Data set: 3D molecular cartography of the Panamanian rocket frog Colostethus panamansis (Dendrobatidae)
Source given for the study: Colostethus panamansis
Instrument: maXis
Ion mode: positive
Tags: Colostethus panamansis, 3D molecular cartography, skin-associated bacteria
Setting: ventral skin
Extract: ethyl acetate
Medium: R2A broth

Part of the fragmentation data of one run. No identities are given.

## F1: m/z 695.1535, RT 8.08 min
136.061 100
348.071 96
349.074 20
137.064 13
622.024 5

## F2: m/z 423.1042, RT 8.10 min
98.983 100
127.038 39
145.047 37
97.028 21
136.063 13
261.045 9
190.967 9
342.028 9
289.991 8
154.055 6
404.040 6
210.143 6
119.032 6
292.906 5
285.882 5
148.069 5
223.064 5
225.017 5
109.026 5
168.072 4
267.936 4
249.931 4
116.997 4
163.061 4
219.029 4
287.971 4

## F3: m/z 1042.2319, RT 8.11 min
348.069 100
349.075 19
136.062 16

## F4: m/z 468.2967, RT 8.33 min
181.097 100
209.092 76
147.112 38
260.196 23
129.101 21
130.086 19
110.073 12
210.093 9
261.203 7
182.102 7
229.154 7
120.080 6
189.085 5
155.079 5
127.086 4
213.123 4
318.132 4

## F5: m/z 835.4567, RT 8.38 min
511.252 100
568.277 69
512.250 24
414.198 23
422.238 19
244.129 19
155.081 19
592.306 17
553.300 17
569.282 16
394.243 13
268.128 11
550.263 10
325.157 10
286.144 10
760.399 9
127.086 9
513.258 9
610.325 8
380.192 7
550.297 6
183.149 6
554.302 6
268.165 6
250.153 6
535.294 5
593.302 5
493.271 5
832.388 5
778.429 5
215.141 5
681.361 5
301.148 5
436.219 5
339.168 5
415.205 5

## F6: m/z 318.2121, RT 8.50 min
159.113 100
127.087 60
114.090 43
263.137 35
120.083 28
201.124 15
170.054 14
173.126 13
156.078 13
191.085 12
197.102 12
174.055 11
160.115 11
228.105 10
129.104 10
223.104 10
235.163 10
218.122 9
150.087 9
217.136 9
200.107 9
96.056 9
226.105 8
141.065 8
230.099 8
243.144 8
155.080 8
259.090 7
142.965 7
106.059 7
186.057 7
249.068 7
187.117 7
188.154 7
312.798 7
220.115 7

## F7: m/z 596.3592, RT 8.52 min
155.081 100
127.086 51
272.161 49
329.182 42
254.149 26
226.157 25
197.128 25
169.135 20
320.164 15
263.140 13
250.157 12
521.308 11
175.110 11
276.108 9
211.147 8
212.103 8
493.307 8
325.191 8
156.084 7
183.146 6
110.073 6
268.125 6
264.143 6
330.180 6
120.080 5
268.165 5
136.073 5
320.117 5
227.114 5
187.107 5
422.228 5
494.314 5
240.171 5
244.133 4
273.162 4
321.164 4

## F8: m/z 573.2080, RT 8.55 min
298.090 100
263.138 22
136.071 17
201.125 16
155.083 13
226.067 13
360.187 13
229.156 13
326.208 12
240.136 12
166.099 12
183.151 12
199.104 11
171.073 11
187.109 11
199.070 11
129.103 11
328.223 10
299.086 9
230.079 9
143.085 9
148.059 9
213.086 9
341.188 9
474.230 9
120.067 9
341.141 9
346.194 9
302.141 8
356.155 8
422.191 8
227.095 8
294.120 8
235.120 8
247.115 8
268.136 7

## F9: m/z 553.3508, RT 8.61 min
229.154 100
212.103 39
440.249 21
309.145 20
325.189 17
183.150 16
211.144 14
230.159 12
343.198 12
195.075 11
184.109 9
167.081 9
326.175 8
213.106 7
441.248 7
308.162 6
267.135 5
307.173 5
310.144 5
239.140 5
327.172 4
264.132 4

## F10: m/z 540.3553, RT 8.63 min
427.255 100
183.149 66
211.143 43
330.203 32
428.257 28
308.194 25
331.205 10
195.112 10
233.149 9
126.055 9
212.145 8
326.207 6
272.156 5
312.193 5
155.080 5
136.074 5
421.282 5
120.080 4
98.061 4
429.266 4

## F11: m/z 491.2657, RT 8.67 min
227.102 100
199.108 79
344.183 69
229.118 50
120.080 35
217.132 33
245.127 33
183.113 19
345.182 17
247.129 15
230.121 10
217.080 9
200.110 9
102.054 9
326.169 8
245.078 8
246.128 7
374.170 6
228.113 5
212.092 5
445.243 5
229.154 4
360.107 4
244.127 4

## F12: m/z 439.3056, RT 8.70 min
229.155 100
326.207 86
183.148 16
327.211 14
211.145 14
230.159 13
195.111 6
126.055 6
136.061 5

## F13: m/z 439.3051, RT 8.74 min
229.153 100
326.208 62
211.143 45
183.149 40
230.158 16
327.213 15
136.062 12
112.052 8
126.056 6
212.145 5
213.123 5
184.153 5

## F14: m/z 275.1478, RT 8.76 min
120.081 100
132.078 70
231.112 40
186.094 30
178.084 18
150.090 15
121.089 8
146.058 8
130.067 7
145.073 7
142.064 6
171.093 6
202.090 5
144.085 5
227.135 5
232.121 5
170.066 5
214.074 5
167.083 5
117.056 5
100.041 5
127.099 5
179.083 4
188.085 4
118.063 4
213.109 4
133.079 4
158.075 4
129.063 4

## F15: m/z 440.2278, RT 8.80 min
169.133 100
266.114 95
337.187 44
229.154 23
183.076 23
279.144 22
136.062 19
152.056 15
112.051 15
267.115 14
326.203 14
272.161 13
238.119 13
169.059 13
170.139 12
338.191 12
183.148 12
211.147 10
197.129 9
252.137 7
113.034 7
173.093 7
120.055 7
280.151 7
227.143 7
365.189 7
120.080 6
230.162 6
328.223 6
155.080 6
141.068 5
126.055 5
223.104 5
121.042 4
98.056 4
166.064 4

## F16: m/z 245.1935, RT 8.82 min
197.130 100
151.122 56
144.082 24
198.134 22
181.096 16
243.135 16
202.086 11
129.067 7
141.070 7
152.129 7
114.087 7
170.131 6
175.093 6
157.031 6
133.071 6
243.090 5
120.082 5
113.071 5
125.071 5
126.092 5
200.137 5
231.035 5
172.949 5
134.099 4
171.116 4
141.105 4
160.073 4

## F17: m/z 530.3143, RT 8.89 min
229.156 100
155.081 35
127.086 28
120.079 11
230.155 10
476.205 10
284.136 9
252.097 9
156.081 8
335.093 8
197.135 7
285.141 7
211.104 7
302.144 7
217.117 6
271.079 6
255.144 6
286.133 6
383.158 6
241.121 5
323.125 5
268.128 5
183.151 5
144.104 5
340.149 5
304.087 5
417.657 5
183.114 5
185.056 5
356.124 4
301.152 4
430.202 4
227.145 4
274.155 4
213.117 4

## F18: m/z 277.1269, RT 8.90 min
120.081 100
121.083 22
186.088 13
231.113 9
187.120 8
187.090 7
214.970 6
162.069 6
158.029 6
188.070 6
195.071 6
164.066 5
113.103 5
97.067 5
180.044 5
103.054 5
148.080 5
213.092 5
158.097 5
188.127 4
230.142 4
230.098 4
191.089 4

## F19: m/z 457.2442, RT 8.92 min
183.112 100
229.118 50
211.108 27
118.085 26
227.138 15
184.116 10
229.155 9
326.209 7
230.122 6
141.102 6
197.130 5

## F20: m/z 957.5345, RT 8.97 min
314.171 100
434.203 24
644.340 19
315.174 16
531.255 12
436.254 12
226.118 12
616.348 10
217.118 9
524.305 7
645.342 6
406.207 6
435.206 6
323.172 4

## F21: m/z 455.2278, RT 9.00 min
215.138 100
216.139 12
167.081 11
169.132 9
195.075 9
197.128 6
181.096 6
213.089 5

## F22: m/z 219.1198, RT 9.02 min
120.080 100
103.054 19
146.097 18
121.084 17
113.034 9
128.059 7
129.068 5
118.065 5
119.090 4
191.121 4

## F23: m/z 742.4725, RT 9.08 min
211.145 100
441.307 90
183.149 74
155.080 44
324.229 41
625.371 37
512.287 33
484.291 29
284.139 28
302.149 28
399.201 27
231.169 27
442.311 23
212.148 17
245.128 16
597.373 15
127.086 15
626.373 13
217.134 12
513.290 11
370.213 11
400.198 10
371.206 10
274.153 9
120.081 9
184.152 9
358.212 8
588.376 8
227.176 7
268.166 7
223.146 7
485.300 6
598.380 6
443.305 6
325.233 5
724.440 5

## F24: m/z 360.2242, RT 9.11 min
201.124 100
202.126 16
155.117 13
184.101 12
183.114 11
181.093 5
229.117 5
138.087 4
152.058 4

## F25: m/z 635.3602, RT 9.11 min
314.170 100
217.118 47
315.174 20
296.160 10
218.120 7
419.222 7
391.238 6
195.111 6
211.140 6
427.253 4

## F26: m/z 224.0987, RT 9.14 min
136.076 100
119.050 32
123.045 15
165.056 14
137.077 13
147.041 8
136.120 4

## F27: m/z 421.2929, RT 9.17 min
211.144 100
136.077 22
165.050 21
120.080 19
212.150 16
195.074 11
152.053 7
185.077 7
182.082 7
166.058 6
231.135 6
147.070 6
293.105 6
102.056 6
109.103 5
167.077 5
277.119 5
205.083 5
154.072 5
304.127 5
197.128 5
180.041 5
183.148 5
195.128 5
98.982 4
148.058 4
387.099 4
304.159 4
137.077 4
198.136 4
211.196 4
302.093 4
332.033 4

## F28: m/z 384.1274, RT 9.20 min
252.073 100
162.079 19
234.062 19
206.067 15
253.072 13
192.051 12
136.061 10
188.058 10

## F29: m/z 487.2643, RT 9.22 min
245.118 100
197.128 33
246.120 13
243.134 11
132.102 9
148.060 8
120.081 7
198.132 6
247.109 5
187.105 5
217.130 5
245.069 5
183.155 5
211.109 4

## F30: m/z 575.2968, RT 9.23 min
486.270 100
558.256 71
461.238 71
559.255 40
347.106 38
487.271 30
313.279 24
197.127 21
488.274 19
242.083 17
198.136 17
329.111 16
572.037 16
283.124 16
259.092 15
460.270 15
310.069 15
255.070 14
364.176 14
302.111 13
202.043 13
419.201 13
488.238 12
136.065 12
232.114 11
149.145 11
304.136 11
203.113 11
240.072 11
470.266 11
573.250 11
113.000 11
227.078 11
227.133 11
382.195 11
445.713 11

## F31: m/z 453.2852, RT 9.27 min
211.144 100
197.128 14
132.100 12
212.148 12
243.134 10

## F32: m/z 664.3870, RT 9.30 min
244.130 100
245.130 17
386.168 14
322.176 13
622.035 12
169.133 11
326.205 9
147.075 9
385.134 9
279.088 7
227.102 7
384.134 7
383.133 5
170.131 5
229.151 5
364.180 4

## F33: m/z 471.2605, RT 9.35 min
197.127 100
148.060 63
247.128 43
229.156 32
245.115 29
167.082 18
211.107 17
225.122 17
198.134 13
130.048 11
129.067 11
116.074 10
183.114 9
242.091 8
133.061 8
261.141 8
324.197 7
296.188 7
127.084 7
149.067 7
181.100 6
297.199 6
169.097 6
229.087 6
297.124 6
116.038 6
201.122 6
215.094 5
228.143 5
271.134 5
296.169 5
280.166 5
230.160 5
343.142 5
253.082 5
166.085 5

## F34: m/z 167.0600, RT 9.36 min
151.025 100
133.014 79
134.015 15
152.027 14
115.003 14
153.023 14
149.049 9
120.081 9
104.982 8
150.039 6
134.076 5
150.086 4

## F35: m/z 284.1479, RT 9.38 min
130.065 100
131.067 16
170.063 13
132.076 6
99.045 5
257.091 4

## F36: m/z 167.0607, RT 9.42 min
151.025 100
133.013 37
149.044 29
103.054 18
120.084 14
115.000 12
152.022 11
121.084 6
125.073 5
111.059 4
121.020 4
122.083 4
150.043 4

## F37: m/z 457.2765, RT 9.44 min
197.091 100
197.127 59
102.056 38
127.086 34
155.083 18
311.115 15
120.079 13
166.085 12
211.107 11
215.143 11
156.087 11
198.095 10
163.112 10
243.138 10
351.147 10
122.070 9
438.223 9
187.089 9
328.028 8
298.142 8
177.146 8
432.016 8
329.203 8
146.056 8
128.083 8
170.081 8
439.243 8
190.990 7
196.063 7
229.112 7
103.052 7
233.076 7
195.070 7
358.043 7
257.304 7
270.112 7

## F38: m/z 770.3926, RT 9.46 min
344.181 100
227.103 39
217.134 25
345.183 24
280.131 20
199.107 19
588.302 17
229.114 10
228.102 9
471.223 8
245.127 7
399.205 6
427.205 6
589.312 5
396.161 5
378.101 4
326.168 4

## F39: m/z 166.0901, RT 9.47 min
151.023 100
133.011 28
120.080 21
107.050 18
149.052 14
129.065 13
129.932 12

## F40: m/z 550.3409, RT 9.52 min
326.210 100
229.153 63
183.150 52
322.178 38
227.065 29
211.143 27
327.213 18
197.131 15
239.142 14
323.176 13
230.164 8
407.261 8
179.041 7
249.107 7
170.041 6
213.088 6
142.085 5
132.083 5
247.111 5
459.221 4
196.113 4
438.144 4
120.073 4
325.109 4
480.375 4
262.115 4
328.215 4
302.110 4
289.191 4
487.223 4
